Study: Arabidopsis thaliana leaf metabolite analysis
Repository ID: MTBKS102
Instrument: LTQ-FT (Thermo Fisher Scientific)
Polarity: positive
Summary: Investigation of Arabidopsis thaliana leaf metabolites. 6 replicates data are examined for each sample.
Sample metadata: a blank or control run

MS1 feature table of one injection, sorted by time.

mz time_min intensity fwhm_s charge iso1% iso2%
830.392 4.23 1.6e4 10 - - -
811.390 4.23 7.1e3 23 - - -
953.437 4.25 2.0e4 5 - - -
819.416 4.26 1.3e4 9 - - -
265.954 4.28 1.8e4 5 - - -
626.344 4.34 1.8e4 7 - - -
609.310 4.34 5.9e3 8 - - -
607.274 4.36 5.1e3 7 - - -
812.423 4.37 1.8e4 19 - - -
1186.649 4.40 7.3e3 6 - - -
810.868 4.41 9.7e3 6 - - -
553.930 4.43 1.7e4 18 - - -
608.269 4.43 1.3e4 6 - - -
269.948 4.43 9.6e3 5 - - -
810.467 4.43 4.3e3 5 - - -
309.004 4.45 9.2e3 6 - - -
830.392 4.46 1.9e4 13 - - -
308.003 4.49 1.0e4 5 - - -
848.363 4.49 7.5e3 5 - - -
1239.534 4.52 1.2e4 26 - - -
1361.765 4.52 9.6e3 5 - - -
1121.671 4.57 2.0e4 7 - - -
1120.668 4.65 2.1e4 8 - - -
608.268 4.65 1.1e4 8 - - -
1185.649 4.66 1.7e4 13 1 55 -
570.827 4.66 1.3e4 13 - - -
269.948 4.67 7.0e3 8 - - -
1361.258 4.69 1.6e4 11 - - -
1103.649 4.71 1.0e4 16 - - -
680.348 4.72 7.2e3 8 - - -
309.004 4.74 1.2e4 10 - - -
265.955 4.82 1.4e4 9 - - -
1124.627 4.82 1.2e4 8 - - -
811.388 4.82 1.0e4 27 - - -
1239.533 4.83 1.4e4 11 - - -
810.966 4.91 6.2e3 4 - - -
1121.675 4.92 1.2e4 7 - - -
310.000 4.92 9.4e3 5 - - -
284.018 5.08 8.8e3 11 - - -
282.021 5.11 9.8e3 13 - - -
249.206 5.17 1.8e4 10 - - -
953.422 5.17 8.7e3 12 - - -
380.032 5.19 1.6e4 6 - - -
376.042 5.19 9.5e3 6 - - -
309.993 5.19 5.0e3 6 - - -
249.206 5.30 1.8e4 12 - - -
271.188 5.32 7.4e3 21 - - -
249.206 5.38 2.0e4 23 - - -
271.188 5.41 7.2e3 9 - - -
377.041 5.46 8.7e3 7 - - -
1124.627 5.46 5.1e3 12 - - -
1146.753 5.47 1.2e4 8 - - -
308.003 5.49 1.2e4 7 - - -
821.405 5.49 9.0e3 10 - - -
1120.729 5.49 8.8e3 7 - - -
379.038 5.51 8.4e3 7 - - -
376.042 5.54 6.5e3 11 - - -
1101.645 5.55 5.8e3 8 - - -
236.184 5.58 1.1e4 4 - - -
271.188 5.65 6.8e3 22 - - -
249.206 5.68 1.8e4 16 - - -
282.021 5.73 5.6e3 13 - - -
1124.626 5.74 8.0e3 7 - - -
1147.757 5.74 7.4e3 27 - - -
235.185 5.74 3.3e3 8 - - -
311.995 5.76 1.9e4 12 - - -
810.888 5.77 5.4e3 7 - - -
309.993 5.77 5.3e3 10 - - -
378.028 5.77 3.9e3 10 - - -
607.265 5.79 7.2e3 9 - - -
284.018 5.87 5.0e3 10 - - -
249.206 5.92 1.9e4 17 - - -
249.207 5.96 1.2e4 5 - - -
810.888 6.01 5.9e3 17 - - -
309.004 6.03 5.4e3 5 - - -
250.210 6.03 3.7e3 9 - - -
236.184 6.06 1.5e4 8 - - -
308.003 6.07 9.4e3 9 - - -
811.919 6.09 1.6e4 8 - - -
810.387 6.09 1.1e4 5 - - -
1120.729 6.09 1.1e4 24 - - -
821.405 6.10 7.5e3 10 - - -
611.287 6.12 8.4e3 13 - - -
609.264 6.12 7.4e3 21 - - -
607.265 6.14 6.8e3 35 - - -
307.996 6.14 4.0e3 8 - - -
377.041 6.15 7.3e3 20 - - -
271.188 6.18 9.2e3 11 - - -
821.907 6.20 5.5e3 12 - - -
236.185 6.28 3.3e3 10 - - -
1126.687 6.32 1.1e4 47 - - -
1124.625 6.36 6.9e3 41 - - -
249.207 6.37 2.2e4 9 - - -
271.188 6.39 9.6e3 19 - - -
379.038 6.39 8.1e3 47 - - -
1123.623 6.42 1.3e4 24 - - -
249.206 6.44 2.1e4 20 - - -
810.888 6.48 5.4e3 24 - - -
311.001 6.59 7.5e3 33 - - -
311.996 6.62 8.7e3 5 - - -
310.000 6.70 9.8e3 14 - - -
611.287 6.72 7.6e3 49 - - -
309.004 6.73 7.9e3 39 - - -
309.993 6.76 6.2e3 28 - - -
307.996 6.78 5.3e3 14 - - -
249.207 6.81 1.5e4 4 - - -
1120.728 6.84 2.0e4 5 - - -
1123.622 6.84 1.9e4 5 - - -
249.206 6.91 1.6e4 6 - - -
311.995 6.91 1.6e4 20 - - -
236.184 6.92 1.8e4 10 - - -
310.000 6.94 1.1e4 11 - - -
821.906 6.96 9.6e3 25 - - -
1147.756 7.00 1.3e4 30 - - -
810.386 7.05 7.9e3 43 - - -
821.406 7.06 1.1e4 41 - - -
379.038 7.08 7.8e3 31 - - -
249.206 7.09 1.6e4 14 - - -
311.995 7.14 1.3e4 4 - - -
810.888 7.14 6.2e3 26 - - -
380.032 7.16 1.5e4 49 - - -
378.039 7.17 7.6e3 17 - - -
249.206 7.23 1.6e4 9 - - -
236.184 7.27 1.6e4 22 - - -
609.264 7.30 6.1e3 47 - - -
311.995 7.31 1.5e4 14 - - -
377.041 7.34 8.9e3 8 - - -
307.996 7.34 5.3e3 17 - - -
821.907 7.36 7.2e3 15 - - -
309.993 7.38 3.7e3 13 - - -
236.185 7.45 8.6e3 9 - - -
1148.763 7.45 6.1e3 21 - - -
236.185 7.47 3.6e3 20 - - -
249.206 7.49 1.6e4 20 - - -
378.028 7.52 3.7e3 9 - - -
810.385 7.53 4.7e3 15 1 61 -
378.039 7.55 6.4e3 6 - - -
607.265 7.56 4.8e3 11 - - -
307.996 7.63 3.1e3 19 - - -
249.206 7.64 1.6e4 8 - - -
377.041 7.64 7.5e3 14 - - -
311.996 7.67 9.3e3 8 - - -
309.992 7.69 3.6e3 6 - - -
376.042 7.71 6.6e3 27 - - -
271.188 7.78 4.8e3 13 - - -
810.386 7.85 6.1e3 14 - - -
818.411 7.85 4.7e3 15 - - -
311.995 7.86 1.4e4 59 - - -
821.907 7.86 5.3e3 22 - - -
607.264 7.97 5.0e3 24 - - -
235.182 7.99 2.0e4 17 - - -
249.206 8.02 1.8e4 7 - - -
380.032 8.02 1.5e4 65 - - -
1102.646 8.02 3.0e3 8 - - -
810.887 8.05 5.7e3 23 - - -
1101.643 8.07 4.4e3 8 - - -
235.172 8.13 2.6e3 11 - - -
609.263 8.16 5.9e3 43 - - -
249.206 8.18 1.7e4 16 - - -
308.003 8.18 6.5e3 15 - - -
309.993 8.18 3.8e3 8 - - -
309.004 8.32 6.9e3 11 - - -
821.405 8.32 5.9e3 9 - - -
1101.731 8.35 4.3e3 10 - - -
249.206 8.38 1.7e4 11 - - -
810.386 8.38 7.4e3 26 - - -
821.906 8.43 7.5e3 10 - - -
310.001 8.44 7.6e3 8 - - -
953.438 8.44 6.8e3 7 - - -
236.184 8.48 1.3e4 6 - - -
236.184 8.52 1.3e4 8 - - -
377.042 8.52 7.3e3 19 - - -
271.188 8.62 6.0e3 9 - - -
249.207 8.66 4.6e3 9 - - -
236.184 8.71 1.3e4 11 - - -
376.041 8.71 7.3e3 8 - - -
611.287 8.71 6.4e3 12 - - -
236.184 8.81 1.4e4 13 - - -
810.888 8.81 7.7e3 10 - - -
378.039 8.87 5.3e3 6 - - -
1101.642 8.89 4.1e3 6 - - -
308.003 8.90 6.6e3 7 - - -
607.263 8.90 2.9e3 5 - - -
311.995 8.98 1.3e4 26 - - -
821.406 9.00 1.0e4 9 - - -
271.188 9.03 4.6e3 11 - - -
236.185 9.07 1.0e4 8 - - -
610.294 9.07 4.9e3 16 - - -
1101.732 9.07 4.5e3 10 - - -
235.183 9.11 1.4e4 6 - - -
249.206 9.23 1.5e4 16 - - -
810.386 9.23 5.1e3 18 2 63 -
307.996 9.23 2.5e3 6 - - -
611.287 9.25 6.1e3 63 - - -
953.433 9.30 7.0e3 8 - - -
376.042 9.36 6.8e3 34 - - -
309.004 9.36 6.1e3 18 - - -
821.405 9.39 5.7e3 6 - - -
236.184 9.45 1.5e4 7 - - -
1104.703 9.47 4.6e3 9 - - -
